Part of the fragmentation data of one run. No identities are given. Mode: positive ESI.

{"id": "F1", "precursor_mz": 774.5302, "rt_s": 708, "peak_mz": [774.5308,737.4991,726.4965,726.1655,725.8308,725.4955,496.3291,482.3138,467.3102,453.2914,438.2919,424.2721,186.1279,175.1367], "I": [100.0,4.2,3.5,8.0,16.4,11.6,3.6,4.9,3.8,3.9,3.5,5.1,3.2,4.5]}

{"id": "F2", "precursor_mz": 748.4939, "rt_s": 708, "peak_mz": [746.1774,745.8405,745.5079,745.1789,744.8406,727.1663,726.8342,726.5009,726.1658,725.8327,725.4973,703.9683,226.9554], "I": [2.1,4.8,13.4,15.9,14.0,5.5,13.2,36.9,64.9,100.0,91.1,2.0,3.0]}

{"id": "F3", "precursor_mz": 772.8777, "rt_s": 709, "peak_mz": [726.4985,726.1643,725.8311,725.4989,554.3699,511.3335,482.3139,453.2958,424.2736,419.2612,409.2665,226.9523,186.1279,117.0961], "I": [42.6,90.6,98.3,100.0,29.1,33.7,36.1,34.3,31.2,31.4,31.7,30.0,31.9,29.9]}

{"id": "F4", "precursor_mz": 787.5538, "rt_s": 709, "peak_mz": [785.5156,737.5046,725.8310,621.4191,591.3903,563.3758,533.3524,504.3292,475.3082,446.2829,417.2650,388.2490,157.1252,117.0954], "I": [60.1,64.4,96.1,67.9,69.0,69.4,71.8,82.2,100.0,66.2,66.1,66.8,61.2,70.7]}

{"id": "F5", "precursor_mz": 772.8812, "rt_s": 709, "peak_mz": [726.1666,725.8338,725.4986,569.3764,482.3127,467.3136,453.2949,447.2938,438.2895,424.2719,409.2686,395.2527,226.9547,117.0959], "I": [55.1,100.0,99.6,38.7,46.6,31.5,43.3,30.9,40.6,33.1,46.0,38.5,41.3,47.7]}

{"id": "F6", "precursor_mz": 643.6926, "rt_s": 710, "peak_mz": [641.9153,641.4226,640.9073,640.4081,547.3621,541.3460,505.3370,468.3044,467.8152,461.2907,438.2878,431.2780,424.2738,409.2668], "I": [22.3,64.2,79.7,100.0,24.2,29.8,25.3,26.7,23.2,22.9,27.1,22.4,26.4,30.9]}

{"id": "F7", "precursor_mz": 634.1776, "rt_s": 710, "peak_mz": [634.1764,632.4086,631.4052,630.9248,525.8592,525.3477,504.3345,483.3244,453.2958,433.2751,417.2616,226.9546,158.9674,117.0986], "I": [100.0,6.8,13.3,3.2,3.0,4.3,5.6,3.1,3.9,3.1,3.0,29.6,6.7,3.1]}

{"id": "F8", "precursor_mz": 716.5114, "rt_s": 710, "peak_mz": [714.9766,714.7296,714.4751,713.7382,621.4185,505.3359,496.3289,467.3105,447.2932,438.7917,438.2938,409.2705,389.2534,117.0955], "I": [79.9,100.0,55.1,26.2,24.9,29.6,24.6,48.1,35.9,25.0,34.1,35.4,31.4,35.9]}

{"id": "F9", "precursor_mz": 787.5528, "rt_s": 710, "peak_mz": [753.4937,725.8386,679.4578,533.3510,504.3251,496.3307,475.3062,467.3092,447.2897,409.2656,233.1782,226.9576,175.1376,117.0950], "I": [70.7,74.3,90.1,100.0,72.5,68.8,98.4,85.2,75.3,74.3,93.8,79.7,68.8,100.0]}

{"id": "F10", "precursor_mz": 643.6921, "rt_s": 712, "peak_mz": [641.9391,641.4196,640.9096,640.4147,606.4023,583.3945,554.3743,525.8582,525.3495,496.3302,467.3071,438.2890,433.2758,117.0969], "I": [38.8,52.0,90.9,100.0,34.0,38.5,38.1,30.9,32.8,42.1,29.7,31.0,30.4,29.9]}

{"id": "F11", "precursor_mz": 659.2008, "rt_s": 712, "peak_mz": [659.2021,657.1968,656.9460,656.6890,656.4404,656.1887,655.9382,655.8397,645.1796,644.9320,496.3298,438.2946,409.2725,226.9554], "I": [40.3,9.3,19.2,45.0,86.0,100.0,58.2,3.4,5.3,5.0,3.8,3.9,4.1,5.0]}

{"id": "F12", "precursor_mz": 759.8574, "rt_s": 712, "peak_mz": [759.8555,756.4966,740.8417,740.5059,740.1774,737.4990,723.4820,467.3104,438.2868,409.2675,389.2510,380.2484,226.9534,175.1365], "I": [100.0,4.6,5.6,6.1,6.6,5.1,4.3,5.4,6.0,5.2,4.4,5.1,4.3,4.1]}

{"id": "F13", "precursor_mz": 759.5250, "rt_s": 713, "peak_mz": [759.5234,756.5010,740.5139,679.4591,621.4257,554.3740,518.3455,505.3341,496.3340,489.3226,467.3082,460.3013,431.2796,117.0956], "I": [100.0,5.2,5.9,5.4,4.7,4.8,5.7,4.9,5.6,6.2,5.2,4.8,4.9,5.3]}

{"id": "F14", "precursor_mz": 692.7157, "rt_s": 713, "peak_mz": [692.7170,689.4551,689.2108,598.4012,584.8945,541.3546,526.3456,525.3534,482.3174,475.3079,446.2873,409.2691,226.9561,175.1382], "I": [100.0,7.1,5.2,5.0,5.0,4.9,5.3,6.6,5.1,4.9,5.0,4.8,4.8,5.0]}

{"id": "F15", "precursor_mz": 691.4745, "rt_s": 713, "peak_mz": [689.4448,689.2075,688.9557,688.4608,583.3916,554.3833,526.3465,505.3327,467.3140,409.2705,389.2504,226.9551,175.1391,117.0968], "I": [76.7,58.3,100.0,57.8,57.8,60.3,57.6,54.0,53.3,50.6,48.3,61.0,50.1,91.6]}

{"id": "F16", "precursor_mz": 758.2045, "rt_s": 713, "peak_mz": [756.4941,755.1856,754.5142,607.4018,525.3484,518.3497,489.3272,460.3034,447.2994,438.2889,409.2688,402.2632,175.1373,117.0966], "I": [68.7,76.8,68.6,69.6,69.6,69.6,86.3,98.6,66.8,100.0,73.3,64.6,78.1,97.9]}

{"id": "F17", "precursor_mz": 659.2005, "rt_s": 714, "peak_mz": [659.2002,657.1899,656.9427,656.6927,656.4409,656.1906,655.9410,645.4352,645.1877,644.9313,554.8776,496.3362,438.2863,216.9250], "I": [63.2,8.2,22.5,35.2,61.9,100.0,44.3,4.2,6.5,5.3,3.4,4.3,3.5,3.4]}

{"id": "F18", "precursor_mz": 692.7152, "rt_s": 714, "peak_mz": [692.7156,689.4583,621.4224,555.3618,540.3561,525.3542,467.8112,438.2910,424.2766,409.2707,389.2521,226.9550,117.0956,99.0864], "I": [100.0,4.5,4.4,4.6,5.0,5.1,5.0,6.4,4.7,5.8,5.1,6.9,5.8,4.7]}

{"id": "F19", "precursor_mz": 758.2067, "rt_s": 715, "peak_mz": [737.5033,679.4604,554.3752,547.3671,518.3446,496.3320,489.3242,460.3004,447.2933,438.2915,433.2762,431.2806,175.1364,117.0967], "I": [76.1,74.2,63.7,63.1,73.6,77.5,70.8,84.0,63.4,75.5,66.3,100.0,66.5,71.3]}

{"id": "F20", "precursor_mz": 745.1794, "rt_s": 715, "peak_mz": [745.1804,743.2574,737.5031,726.5026,726.1665,725.8351,725.5007,525.3521,496.3329,467.3110,447.2955,438.2888,409.2684,380.2500], "I": [100.0,7.1,6.7,10.7,25.1,49.2,41.0,7.3,8.3,9.4,7.3,8.4,9.1,6.6]}

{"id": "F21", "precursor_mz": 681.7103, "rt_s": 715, "peak_mz": [681.7092,679.4555,678.9568,678.4622,678.4175,678.2103,591.3858,562.3711,526.3416,475.3083,461.2966,432.2719,388.2437,99.0866], "I": [100.0,5.1,5.7,12.7,8.3,8.8,4.3,5.2,4.8,4.3,4.0,4.6,4.4,3.9]}

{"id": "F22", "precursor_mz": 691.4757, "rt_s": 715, "peak_mz": [691.4723,689.4489,679.4545,670.9523,621.4294,526.3435,525.3511,439.2797,438.2917,226.9546,216.9265,175.1375,117.0957,99.0848], "I": [65.9,97.0,64.3,84.5,67.9,74.2,76.2,69.2,80.3,100.0,67.9,89.5,73.7,82.3]}

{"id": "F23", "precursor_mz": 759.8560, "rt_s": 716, "peak_mz": [759.8549,737.4990,547.3633,518.3436,496.3344,489.3221,467.3090,460.3057,447.2942,438.2895,431.2830,409.2685,402.2612,117.0958], "I": [100.0,4.2,3.6,3.7,3.5,4.9,5.1,4.2,3.4,5.0,4.1,4.1,3.7,3.4]}

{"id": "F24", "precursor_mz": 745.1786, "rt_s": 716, "peak_mz": [745.1801,737.5014,726.5029,726.1678,725.8326,725.4999,679.4606,525.3505,496.3343,467.3110,447.2945,438.2914,409.2697,380.2480], "I": [100.0,7.1,6.3,12.5,20.3,17.9,6.7,5.8,9.0,8.6,6.7,8.8,8.9,6.3]}

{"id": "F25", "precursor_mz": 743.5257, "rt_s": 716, "peak_mz": [740.8399,740.5051,740.1726,737.5042,726.1674,725.8303,725.4952,525.3478,505.3356,496.3316,467.3113,438.2913,409.2670,117.0957], "I": [48.1,100.0,55.4,29.3,34.7,59.8,58.3,33.3,32.6,42.3,41.4,46.0,35.6,31.3]}

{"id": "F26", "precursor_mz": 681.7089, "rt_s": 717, "peak_mz": [681.7069,679.4557,678.4500,678.2116,667.4243,577.3768,554.3717,468.3017,453.2960,447.2903,439.2837,438.2892,417.2657,405.2489], "I": [100.0,4.7,5.2,6.0,4.3,5.0,4.1,6.1,4.0,3.5,4.0,5.1,5.0,3.6]}

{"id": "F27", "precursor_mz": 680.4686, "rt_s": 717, "peak_mz": [678.4523,678.4108,678.2054,677.9564,677.4082,584.8843,540.3624,497.3253,461.2816,460.3004,439.2772,417.2699,410.2610,226.9542], "I": [54.0,58.4,32.8,48.7,100.0,28.8,25.9,31.9,26.1,25.2,28.8,28.5,26.8,31.9]}

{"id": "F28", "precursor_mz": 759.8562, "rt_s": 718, "peak_mz": [759.8575,723.4868,554.3722,547.3655,496.3326,489.3261,467.3124,460.3044,447.2951,438.2908,431.2802,409.2696,402.2628,117.0952], "I": [100.0,2.9,2.9,3.0,3.4,5.3,3.6,3.3,3.2,3.7,3.5,4.5,3.7,3.9]}

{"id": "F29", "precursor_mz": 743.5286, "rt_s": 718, "peak_mz": [740.5095,740.1770,737.5036,725.8330,725.4987,621.4180,563.3806,525.3536,496.3340,467.3107,447.2946,438.2898,409.2681,117.0959], "I": [98.9,61.1,71.5,85.1,67.1,54.2,54.2,70.9,96.4,84.4,87.3,100.0,68.9,61.6]}

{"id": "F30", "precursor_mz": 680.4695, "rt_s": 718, "peak_mz": [678.4204,678.1974,677.9563,677.7007,677.4100,677.2191,620.4193,533.3508,505.3264,490.3179,475.3004,439.2817,425.2662,402.2616], "I": [44.2,25.4,26.6,23.4,100.0,34.4,20.1,24.3,20.7,27.0,23.8,19.9,18.2,21.8]}

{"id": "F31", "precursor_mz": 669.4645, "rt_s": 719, "peak_mz": [667.6973,667.4485,667.2042,666.9511,666.7089,666.4567,666.2092,665.9567,656.4420,533.3495,439.2787,226.9551,158.9673,117.0960], "I": [14.5,36.9,51.1,39.3,47.9,100.0,93.0,53.5,13.9,10.0,9.9,27.0,11.0,8.8]}

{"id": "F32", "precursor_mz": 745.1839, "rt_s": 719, "peak_mz": [745.1839,737.5043,679.4646,621.4186,554.3767,525.3542,505.3377,496.3325,467.8136,467.3123,447.2961,438.2923,409.2700,117.0959], "I": [100.0,6.1,5.6,4.8,4.8,6.2,5.3,7.4,4.8,8.4,6.4,6.6,5.8,4.7]}

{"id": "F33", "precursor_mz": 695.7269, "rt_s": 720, "peak_mz": [695.7259,693.7211,693.4727,693.2208,692.9675,692.7169,692.4680,682.2094,681.9631,681.7056,681.4544,496.3289,467.3093,226.9563], "I": [62.7,14.4,27.2,49.7,87.0,100.0,56.3,6.3,11.1,9.4,12.6,6.5,7.3,6.7]}

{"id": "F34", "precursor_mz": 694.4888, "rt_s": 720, "peak_mz": [692.9695,692.7169,692.4653,691.4821,681.9615,681.7120,681.4571,612.4144,554.3741,525.8540,496.3322,438.2967,409.2703,226.9550], "I": [90.1,100.0,70.7,5.0,10.4,12.0,7.2,4.8,6.4,4.6,6.0,6.8,8.0,5.7]}

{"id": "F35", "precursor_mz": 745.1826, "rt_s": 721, "peak_mz": [745.1818,737.5021,679.4621,554.3734,525.3538,505.3368,496.3334,467.3108,447.2939,438.2924,409.2691,389.2543,380.2499,117.0963], "I": [100.0,5.9,6.1,4.6,5.7,5.1,8.0,8.6,7.0,9.0,7.4,4.8,4.9,4.7]}

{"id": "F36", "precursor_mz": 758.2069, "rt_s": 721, "peak_mz": [723.4874,525.3525,518.3452,496.3367,489.3223,467.3109,447.2949,438.2902,433.2818,431.2839,409.2696,373.2409,175.1367,117.0961], "I": [64.3,61.0,66.9,61.8,93.3,100.0,70.6,67.9,61.3,80.4,71.9,71.7,67.3,71.4]}

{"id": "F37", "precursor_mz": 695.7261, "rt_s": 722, "peak_mz": [695.7253,693.7217,693.4694,693.2188,692.9670,692.7157,692.4650,681.9531,681.7134,681.4592,554.3812,438.2959,226.9529,175.1376], "I": [68.1,9.1,29.8,55.6,69.6,100.0,41.0,11.0,14.5,11.3,6.1,6.5,7.5,6.2]}

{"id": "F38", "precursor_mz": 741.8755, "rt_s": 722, "peak_mz": [737.5030,679.4607,621.4188,525.3526,505.3363,496.3322,467.8149,467.3110,447.2936,438.2902,409.2706,389.2543,380.2491,117.0958], "I": [59.6,58.5,59.5,70.8,47.1,61.1,49.9,83.5,69.6,100.0,86.7,48.0,49.8,47.8]}

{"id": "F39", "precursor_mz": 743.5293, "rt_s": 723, "peak_mz": [737.5034,679.4609,621.4199,563.3780,554.3758,525.3527,505.3361,496.3320,467.3118,447.2953,438.2903,409.2701,389.2535,117.0958], "I": [98.9,71.5,64.8,71.9,59.8,72.5,69.2,91.3,88.5,84.3,100.0,82.1,55.9,54.6]}

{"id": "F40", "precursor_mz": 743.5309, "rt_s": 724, "peak_mz": [737.5021,679.4605,621.4181,563.3779,525.3541,505.3379,496.3325,467.3116,447.2949,438.2920,409.2694,389.2531,175.1372,117.0961], "I": [86.2,80.8,64.3,59.5,65.1,80.2,90.8,100.0,76.5,97.8,86.6,64.7,58.4,62.8]}

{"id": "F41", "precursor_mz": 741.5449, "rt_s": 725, "peak_mz": [737.5052,679.4618,621.4195,563.3782,554.3752,525.3533,505.3358,496.3340,467.3125,447.2961,438.2925,409.2706,389.2538,380.2496], "I": [73.6,65.9,54.2,60.9,51.1,76.8,60.2,94.7,98.7,76.9,100.0,96.5,59.1,56.4]}

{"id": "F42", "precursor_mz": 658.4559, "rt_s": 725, "peak_mz": [656.4472,656.1978,655.9392,525.3498,482.3170,475.3131,468.3024,467.3110,453.2935,447.2951,438.2921,233.1790,216.9246,117.0955], "I": [65.0,79.8,100.0,48.9,56.6,52.0,52.7,75.8,70.2,64.7,47.2,47.5,48.0,52.3]}

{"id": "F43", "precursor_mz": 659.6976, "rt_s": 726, "peak_mz": [659.6975,656.4457,598.3934,540.3600,525.3574,497.3232,496.3323,489.3206,438.2881,417.2714,381.2423,226.9555,216.9255,117.0967], "I": [100.0,6.5,3.5,4.8,3.8,4.7,4.9,4.2,5.0,3.7,3.6,5.1,4.5,6.3]}

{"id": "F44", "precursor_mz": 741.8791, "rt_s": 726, "peak_mz": [737.5059,679.4624,563.3771,554.3743,525.3535,505.3358,496.3324,467.3130,447.2953,438.2903,409.2705,389.2526,380.2495,117.0962], "I": [66.2,70.3,52.9,54.5,76.0,56.0,78.0,100.0,80.3,94.6,87.4,62.2,65.3,52.5]}

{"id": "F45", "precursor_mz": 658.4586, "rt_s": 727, "peak_mz": [656.4399,655.9337,569.3856,555.3692,540.3531,526.3486,525.3549,496.3304,489.3256,453.2918,447.2952,438.2904,226.9537,117.0962], "I": [100.0,59.2,49.7,50.8,50.3,49.2,46.2,53.8,60.5,57.0,80.1,58.5,54.7,52.9]}

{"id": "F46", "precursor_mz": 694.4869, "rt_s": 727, "peak_mz": [692.9673,692.7156,692.4626,691.9728,691.4663,681.9645,681.7074,681.4487,554.3777,525.3500,467.3101,438.2895,226.9553,117.0954], "I": [77.4,100.0,58.8,7.6,13.6,8.5,11.5,7.6,7.6,9.7,8.5,11.8,8.7,7.3]}

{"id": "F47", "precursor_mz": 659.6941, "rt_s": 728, "peak_mz": [659.6963,656.4407,562.3696,547.3661,540.3526,525.3498,511.3358,496.3261,489.3283,467.3111,438.2891,175.1376,117.0958,115.0786], "I": [100.0,4.6,5.1,5.2,4.5,3.7,3.9,4.4,4.2,5.4,4.5,4.2,4.3,4.2]}

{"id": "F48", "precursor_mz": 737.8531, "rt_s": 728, "peak_mz": [679.4616,621.4207,563.3761,525.3523,505.3374,496.3314,467.3121,447.2962,438.2903,409.2688,389.2529,380.2487,175.1370,117.0959], "I": [78.1,77.4,58.9,60.0,85.0,72.1,100.0,93.6,80.3,72.2,77.3,69.9,68.6,97.7]}

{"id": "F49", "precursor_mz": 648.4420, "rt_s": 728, "peak_mz": [648.4402,646.9240,645.4365,645.1859,489.3216,447.3004,438.2899,431.2845,409.7680,409.2719,395.2579,175.1387,117.0949,99.0851], "I": [100.0,7.1,13.2,11.3,7.4,9.4,6.8,8.1,6.6,7.5,7.9,9.1,9.4,9.2]}

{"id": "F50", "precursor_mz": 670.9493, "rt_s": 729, "peak_mz": [670.9526,669.4312,554.3768,547.3612,518.3400,496.3274,489.3168,467.8166,467.3104,409.2667,380.2479,175.1366,117.0962,115.0791], "I": [100.0,11.3,5.7,6.4,5.5,9.6,5.5,5.5,6.0,7.6,7.0,6.4,7.4,5.3]}

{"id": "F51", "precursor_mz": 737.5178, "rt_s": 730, "peak_mz": [679.4615,621.4185,563.3766,525.3491,505.3340,496.3302,467.3075,447.2939,438.2885,409.2698,389.2511,175.1365,117.0958,99.0852], "I": [73.6,73.9,83.1,52.4,95.2,58.3,64.9,93.8,81.2,73.6,60.7,80.3,100.0,48.1]}

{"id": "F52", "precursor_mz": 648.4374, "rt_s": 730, "peak_mz": [648.4379,646.9248,646.4334,645.1878,583.3916,554.3719,525.8646,518.3380,504.3275,496.3371,446.2852,409.7742,402.2630,175.1356], "I": [100.0,6.2,8.1,6.7,8.1,5.7,6.1,6.1,7.2,6.5,5.4,6.8,6.1,10.9]}

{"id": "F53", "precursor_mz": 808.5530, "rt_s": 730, "peak_mz": [808.5530,737.5007,563.3706,533.3511,504.3295,475.3084,467.3056,446.2858,417.2639,409.2663,380.2475,175.1361,117.0962,99.0862], "I": [100.0,4.3,4.4,3.9,5.3,4.8,4.0,4.5,4.4,4.9,4.2,4.3,4.9,4.8]}

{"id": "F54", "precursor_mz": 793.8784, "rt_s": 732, "peak_mz": [793.8788,745.5143,745.1811,744.8483,569.3819,511.3358,496.3347,482.3156,467.3094,453.2964,438.2906,424.2732,175.1362,117.0949], "I": [100.0,8.8,11.0,9.9,3.7,4.9,3.7,5.0,5.0,5.4,6.1,3.9,4.8,5.0]}

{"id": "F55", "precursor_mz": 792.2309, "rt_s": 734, "peak_mz": [745.1853,744.8524,621.4162,505.3430,496.3386,482.3174,438.2922,419.2664,380.2443,361.2330,226.9535,175.1362,158.9706,117.0958], "I": [100.0,62.6,42.7,51.0,41.5,49.0,57.7,41.9,49.0,44.0,66.4,54.3,54.8,83.0]}

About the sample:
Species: Mus musculus
Mass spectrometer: impact
Sample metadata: extract: 50% methanol; treatment: uninfected control; health: healthy; latitude and longitude as deposited: 32.84 N, 117.26 W; infection phase: post; time: day 28 post-infection; material: feces; method: LC-MS C18 positive ESI, maXis Impact
Accession: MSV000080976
